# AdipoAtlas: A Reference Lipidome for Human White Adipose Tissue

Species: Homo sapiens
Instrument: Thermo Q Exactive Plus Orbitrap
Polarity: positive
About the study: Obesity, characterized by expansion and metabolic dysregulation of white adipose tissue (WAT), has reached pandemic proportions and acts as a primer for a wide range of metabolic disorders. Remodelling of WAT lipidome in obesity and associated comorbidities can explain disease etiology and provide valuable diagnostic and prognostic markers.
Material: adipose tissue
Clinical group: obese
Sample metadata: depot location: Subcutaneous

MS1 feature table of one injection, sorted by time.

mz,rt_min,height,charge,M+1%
121.966,27.49,1.5e6,-,-
220.935,27.49,1.4e6,-,-
170.066,27.50,2.2e6,1,7
189.097,27.50,2.2e6,1,6
164.921,27.50,6.6e5,-,-
194.118,27.50,5.9e5,-,-
288.922,27.51,2.1e6,-,-
252.045,27.51,1.9e6,-,-
123.965,27.51,1.2e6,-,-
356.909,27.51,6.8e5,-,-
102.092,27.52,2.8e6,-,-
418.880,27.52,7.9e5,-,-
160.023,27.52,7.5e5,-,-
113.108,27.52,7.1e5,-,-
141.000,27.53,5.3e6,-,-
350.892,27.53,1.4e6,-,-
480.850,27.53,6.4e5,-,-
152.947,27.54,9.5e5,-,-
282.905,27.56,1.2e6,-,-
223.085,27.56,9.8e5,-,-
205.075,27.57,5.0e6,1,10
214.097,27.57,7.1e5,-,-
412.863,27.58,7.7e5,-,-
183.044,27.58,6.8e5,-,-
362.886,27.60,6.7e5,-,-
474.833,27.61,1.0e6,-,-
163.028,27.62,4.2e6,-,-
143.997,27.62,2.9e6,-,-
204.054,27.62,1.7e6,-,-
274.975,27.62,9.6e5,-,-
344.875,27.62,8.2e5,-,-
227.070,27.62,8.1e5,-,-
292.985,27.62,7.7e5,-,-
246.101,27.62,7.4e5,-,-
316.002,27.62,6.7e5,-,-
185.023,27.62,6.4e5,-,-
214.917,27.64,1.9e6,-,-
255.944,27.64,1.4e6,-,-
244.879,27.65,1.9e6,-,-
232.928,27.65,1.2e6,-,-
242.881,27.65,2.2e6,-,-
224.128,27.65,1.9e6,-,-
235.913,27.65,8.2e5,-,-
273.955,27.65,6.5e5,-,-
266.961,27.66,9.8e5,-,-
233.915,27.66,9.7e5,-,-
246.876,27.66,6.1e5,-,-
140.997,27.66,5.8e5,-,-
214.084,27.67,1.2e6,-,-
268.960,27.67,8.5e5,-,-
133.960,27.68,2.0e6,-,-
144.977,27.68,8.3e5,-,-
106.957,27.68,6.2e5,-,-
144.925,27.68,6.0e5,-,-
145.017,27.69,3.9e6,-,-
144.979,27.69,3.5e6,-,-
122.987,27.69,5.8e5,-,-
145.979,27.70,3.4e6,-,-
151.950,27.70,9.6e5,-,-
131.962,27.71,4.5e6,1,3
149.953,27.71,1.7e6,-,-
118.065,27.72,2.4e6,-,-
153.948,27.72,7.1e5,-,-
214.084,27.73,1.2e6,-,-
190.979,27.74,1.3e6,-,-
192.976,27.74,7.1e5,-,-
224.914,27.75,1.9e6,-,-
147.977,27.75,1.7e6,-,-
226.913,27.75,1.5e6,-,-
252.909,27.76,2.4e6,-,-
254.907,27.76,2.0e6,1,8
214.085,27.82,8.9e5,-,-
144.976,27.82,6.2e5,-,-
141.000,27.88,3.3e6,-,-
214.096,27.92,6.2e5,-,-
164.013,27.94,4.8e6,-,-
214.085,27.97,8.0e5,-,-
212.074,27.98,1.5e6,-,-
167.013,27.99,2.2e6,-,-
102.092,28.01,1.9e6,-,-
214.085,28.01,6.9e5,-,-
147.984,28.03,3.7e6,-,-
141.000,28.09,2.6e6,-,-
100.076,28.09,5.8e6,-,-
214.085,28.12,6.7e5,-,-
147.984,28.15,2.8e6,-,-
164.013,28.15,1.9e6,-,-
214.095,28.16,6.1e5,1,11
144.979,28.17,1.0e6,-,-
214.084,28.17,7.4e5,-,-
210.058,28.18,7.8e5,-,-
123.965,28.19,3.7e6,-,-
102.092,28.19,1.9e6,-,-
100.076,28.20,5.8e6,-,-
214.084,28.21,6.4e5,-,-
102.092,28.23,1.9e6,-,-
105.954,28.25,5.9e6,-,-
141.000,28.26,2.7e6,-,-
118.065,28.26,2.3e6,-,-
158.027,28.28,6.0e6,-,-
